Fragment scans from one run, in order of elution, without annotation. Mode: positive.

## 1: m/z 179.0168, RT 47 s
61.0280  33; 89.0584  17; 101.0025  100

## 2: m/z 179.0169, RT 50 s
61.0286  24; 62.0373  5; 90.0631  21; 101.0025  100; 140.9955  4

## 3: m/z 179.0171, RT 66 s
61.0283  37; 90.0620  13; 101.0031  100; 108.4940  5

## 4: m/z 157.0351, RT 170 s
58.9870  6; 63.9967  17; 79.0211  100; 140.0497  4

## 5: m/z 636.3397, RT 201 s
128.9513  5; 136.0749  14; 157.0942  4; 249.1619  7; 263.1393  42; 277.1639  8; 360.1908  100; 389.2278  5; 396.1877  5; 481.1500  6

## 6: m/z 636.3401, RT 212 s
136.0773  8; 166.0875  8; 195.1136  10; 217.1309  6; 249.1574  7; 263.1395  93; 264.1426  10; 277.1554  8; 341.0586  4; 360.1924  100; 481.2228  4

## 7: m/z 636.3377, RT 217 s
70.0646  4; 126.0556  5; 136.0774  12; 249.1591  10; 263.1385  70; 277.1557  14; 360.1912  100

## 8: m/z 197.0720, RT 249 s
74.9299  9; 112.9932  5; 152.0492  17; 169.0763  84; 197.0704  100

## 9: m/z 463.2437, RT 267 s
126.0562  4; 138.0538  14; 168.0647  9; 186.0757  7; 260.1632  100; 261.1671  14; 335.2386  5

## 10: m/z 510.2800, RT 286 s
80.9510  5; 147.1268  5; 195.9867  5; 315.9501  5; 361.2071  7; 376.9789  4; 456.2540  16; 510.2799  100

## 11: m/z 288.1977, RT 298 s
145.0642  6; 159.0669  42; 198.0956  7; 270.1855  100; 288.1957  23

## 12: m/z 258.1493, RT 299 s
56.9646  7; 120.0467  5; 130.0658  14; 144.0439  9; 146.0605  10; 156.0835  13; 159.0667  41; 172.0753  14; 175.0607  7; 184.0755  63; 198.0917  100; 199.0939  14; 200.1053  6; 212.1083  22; 240.1422  16; 258.1497  99

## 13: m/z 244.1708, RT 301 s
120.0793  6; 157.0265  4; 159.0685  58; 162.9709  7; 172.0765  7; 244.1688  100

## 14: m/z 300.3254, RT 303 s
71.0845  5; 106.0676  7; 138.0207  4; 162.9737  6; 183.1731  8; 240.2313  53; 300.3267  100

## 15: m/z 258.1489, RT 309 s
130.0669  6; 132.0443  7; 144.0453  22; 146.0604  10; 158.0605  10; 159.0680  100; 162.0549  21; 172.0769  20; 175.0637  14; 184.0756  24; 186.0922  24; 198.0923  50; 212.1103  7; 226.1238  5; 258.1511  64

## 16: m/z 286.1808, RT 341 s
81.0688  4; 118.0660  4; 144.0446  11; 154.9350  4; 159.0688  31; 172.0766  22; 175.0638  14; 184.0743  17; 186.0924  7; 188.0689  18; 198.0961  8; 200.0730  15; 201.0776  20; 216.1022  4; 268.1667  9; 286.1804  100

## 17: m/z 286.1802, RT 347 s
68.0579  3; 132.0423  4; 144.0474  11; 146.0634  6; 159.0683  31; 162.0547  10; 172.0749  12; 175.0626  20; 184.0742  22; 188.0706  11; 198.0919  36; 200.0695  3; 212.1054  9; 216.1023  5; 226.1243  2; 240.1430  4; 286.1801  100

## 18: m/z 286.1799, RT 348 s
83.0847  2; 118.0653  2; 128.0499  2; 132.0445  6; 144.0461  12; 146.0598  7; 156.0451  2; 159.0690  21; 162.0559  7; 172.0757  11; 175.0622  6; 184.0756  31; 188.0716  8; 197.0824  3; 198.0915  31; 202.0858  5; 212.1079  13; 226.1221  4; 240.1413  4; 254.1571  1; 268.1713  4; 286.1799  100

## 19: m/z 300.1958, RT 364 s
67.0537  5; 117.0562  5; 132.0433  5; 144.0447  21; 146.0605  16; 159.0676  48; 172.0762  21; 175.0620  15; 184.0739  15; 188.0716  12; 198.0901  17; 212.1077  14; 216.1030  13; 226.1212  6; 282.1844  4; 295.0414  3; 300.1963  100

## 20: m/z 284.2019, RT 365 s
103.0526  3; 132.0489  4; 144.0415  9; 159.0685  49; 160.9949  3; 162.0543  8; 172.0765  31; 174.0543  13; 175.0616  6; 182.0965  6; 184.0756  42; 186.0902  11; 188.0666  6; 198.0906  63; 200.1064  4; 212.1065  7; 240.1361  7; 268.1732  6; 284.1998  100

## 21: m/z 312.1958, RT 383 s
132.0465  5; 144.0446  19; 159.0698  43; 172.0771  18; 174.0559  6; 175.0620  16; 184.0762  100; 186.0907  10; 196.0765  21; 198.0919  21; 202.0872  7; 216.1029  5; 224.1075  11; 294.1839  4; 312.1955  25

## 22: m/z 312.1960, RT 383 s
95.0842  4; 130.0763  5; 132.0415  5; 135.0033  5; 144.0454  15; 146.0611  11; 159.0683  60; 162.0576  13; 172.0750  51; 175.0617  25; 184.0755  100; 188.0707  16; 198.0917  20; 200.1079  9; 210.0894  7; 212.1093  6; 224.1089  10; 238.1213  8; 254.1549  4; 296.2049  8; 312.1971  29

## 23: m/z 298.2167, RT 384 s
67.0552  1; 109.1050  1; 146.0600  2; 159.0693  30; 172.0763  24; 173.0846  8; 184.0759  3; 186.0919  6; 198.0902  3; 241.0440  1; 298.2173  100

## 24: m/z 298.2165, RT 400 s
95.0863  2; 139.0065  2; 159.0687  38; 160.0720  13; 161.0783  3; 172.0761  20; 184.0777  9; 186.0899  5; 200.1066  5; 212.1088  3; 214.1188  3; 224.1084  3; 296.2023  4; 298.2174  100

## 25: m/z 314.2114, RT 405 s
132.0458  4; 144.0442  5; 145.0528  2; 147.0661  1; 156.0808  1; 159.0667  14; 162.0560  9; 172.0762  13; 174.0537  5; 175.0624  6; 184.0763  16; 188.0717  4; 196.0725  2; 198.0911  23; 212.1081  6; 216.1037  2; 226.1245  3; 240.1393  5; 254.1546  4; 296.2030  2; 314.2112  100

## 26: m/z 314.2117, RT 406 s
89.0376  1; 95.0850  1; 130.0631  3; 146.0599  5; 159.0688  16; 162.0560  5; 172.0753  11; 174.0557  7; 175.0629  5; 184.0764  18; 198.0918  18; 202.0915  2; 212.1063  5; 226.1243  3; 240.1356  4; 254.1531  4; 296.1987  3; 297.2067  1; 314.2110  100

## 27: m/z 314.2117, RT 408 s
65.0401  2; 116.0530  1; 131.0500  1; 132.0434  2; 134.0637  1; 144.0440  5; 146.0618  6; 159.0690  16; 162.0554  7; 172.0777  4; 175.0625  9; 184.0762  23; 188.0734  5; 198.0914  27; 199.0953  5; 202.0870  3; 226.1207  5; 240.1376  2; 269.1738  2; 296.3296  3; 314.2113  100

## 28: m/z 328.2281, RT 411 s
98.9847  4; 132.0460  7; 144.0445  10; 159.0697  37; 162.0540  16; 172.0774  34; 175.0619  47; 184.0769  20; 188.0700  27; 202.0867  15; 210.0948  3; 216.1031  11; 226.1194  6; 256.2593  4; 270.2606  4; 310.3044  5; 328.2257  100

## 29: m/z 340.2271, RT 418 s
80.9512  4; 135.0034  5; 144.0469  9; 154.0604  4; 159.0689  33; 162.0600  5; 172.0761  13; 174.0557  6; 184.0772  17; 186.0544  25; 198.0914  19; 200.0687  6; 202.0860  10; 210.0981  4; 224.1051  7; 238.1181  11; 252.1450  7; 266.1543  6; 299.1616  8; 340.2269  100

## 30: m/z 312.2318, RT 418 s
132.0455  6; 146.0599  16; 159.0686  48; 172.0754  34; 175.0621  37; 181.0816  3; 188.0716  20; 198.0942  6; 241.9589  3; 312.2325  100

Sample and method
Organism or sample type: Pseudomonas aeruginosa
Acquired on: impact HD
Preparation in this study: Static 48 h culture at 37 C in SCFM2; extracted with ethyl acetate:methanol, resuspended in methanol; Kinetex C18 UPLC, 9 min water-acetonitrile gradient, Bruker maXis II qTOF, positive ESI data-dependent MS/MS.
Sample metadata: strain: mFLRO1; medium: dialyzed bovine submaxillary mucin SCFM2 artificial sputum medium; time: 48 h; extract: ethyl acetate:methanol 1:1; origin: cystic fibrosis clinical isolate
Project: Pseudomonas aeruginosa Strains in dBSM SCFM2
